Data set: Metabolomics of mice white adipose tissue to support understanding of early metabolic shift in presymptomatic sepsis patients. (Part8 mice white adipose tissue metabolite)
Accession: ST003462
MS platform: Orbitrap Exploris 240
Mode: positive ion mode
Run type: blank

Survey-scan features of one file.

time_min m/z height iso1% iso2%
4.73 257.211 2.1e4 - -
4.75 135.044 6.3e4 - -
4.75 195.114 3.2e4 - -
4.76 158.154 1.6e5 12 -
4.76 172.170 8.2e4 - -
4.77 121.040 4.7e4 - -
4.77 264.123 3.6e4 - -
4.78 243.195 3.0e4 - -
4.79 123.092 9.4e4 - -
4.79 160.097 2.1e4 - -
4.81 238.165 2.3e4 - -
4.82 236.128 3.3e5 15 -
4.82 97.040 3.3e4 - -
4.82 143.082 2.8e4 - -
4.83 217.101 2.2e4 - -
4.84 495.741 2.6e4 - -
4.85 217.068 8.7e4 - -
4.85 192.087 4.2e4 - -
4.85 208.980 2.3e4 - -
4.87 223.980 2.8e4 - -
4.87 163.123 2.6e4 - -
4.89 177.076 8.0e4 - -
4.89 218.139 2.3e4 - -
4.89 262.144 2.2e4 - -
4.90 160.108 3.8e4 - -
4.90 212.113 2.4e4 - -
4.90 135.065 2.2e4 - -
4.93 157.047 2.1e4 - -
4.94 238.144 3.0e5 - -
4.94 117.055 1.3e5 - -
4.94 181.107 4.0e4 - -
4.95 166.072 2.3e4 - -
4.95 135.102 2.0e4 - -
4.96 178.123 1.3e5 - -
4.96 168.102 4.1e4 - -
4.96 280.154 2.1e4 - -
5.02 156.138 3.1e4 - -
5.02 326.269 2.9e4 - -
5.03 227.128 3.5e4 - -
5.05 199.128 7.0e4 - -
5.05 282.170 5.8e4 31 -
5.05 182.009 2.2e4 - -
5.06 73.028 3.1e4 - -
5.08 187.097 2.8e4 - -
5.09 158.118 2.1e4 - -
5.10 160.990 3.2e4 - -
5.10 106.086 2.9e4 - -
5.10 129.055 2.5e4 - -
5.13 130.159 7.0e4 - -
5.13 173.029 3.5e4 - -
5.13 179.000 2.4e4 - -
5.15 192.972 3.6e4 - -
5.15 129.054 2.8e4 - -
5.15 182.058 2.5e4 - -
5.15 355.288 2.3e4 - -
5.15 217.106 2.2e4 - -
5.17 284.099 2.3e4 - -
5.18 224.122 1.1e5 - -
5.18 212.149 2.8e4 - -
5.19 187.155 5.1e4 - -
5.19 151.985 2.1e4 - -
5.20 236.128 2.7e5 17 -
5.20 99.044 1.2e5 - -
5.20 210.076 4.5e4 - -
5.20 71.049 3.4e4 - -
5.20 370.295 2.5e4 - -
5.21 186.149 2.3e4 - -
5.22 90.091 4.8e4 - -
5.22 178.107 2.2e4 - -
5.24 89.060 4.1e5 5 -
5.24 173.078 1.1e5 - -
5.24 168.123 8.8e4 - -
5.24 254.160 2.6e4 - -
5.24 139.075 2.1e4 - -
5.25 216.085 3.9e4 - -
5.26 264.159 4.7e4 - -
5.26 184.060 3.6e4 - -
5.26 236.072 3.5e4 - -
5.26 131.950 2.7e4 - -
5.26 258.901 2.1e4 - -
5.27 165.031 2.9e5 7 -
5.27 217.100 2.2e4 - -
5.28 283.112 1.7e5 28 -
5.28 124.087 5.8e4 - -
5.28 110.071 4.6e4 - -
5.28 261.074 3.5e4 - -
5.28 127.016 3.3e4 - -
5.30 245.100 4.2e5 12 -
5.30 240.144 1.3e5 - -
5.30 152.057 1.3e5 - -
5.30 131.070 1.2e5 - -
5.30 149.081 8.2e4 - -
5.30 126.055 4.7e4 - -
5.30 431.778 3.4e4 - -
5.30 417.840 2.7e4 - -
5.30 304.118 2.4e4 - -
5.30 180.102 2.1e4 - -
5.31 98.060 4.1e4 - -
5.31 129.054 2.8e4 - -
5.32 213.160 5.4e4 - -
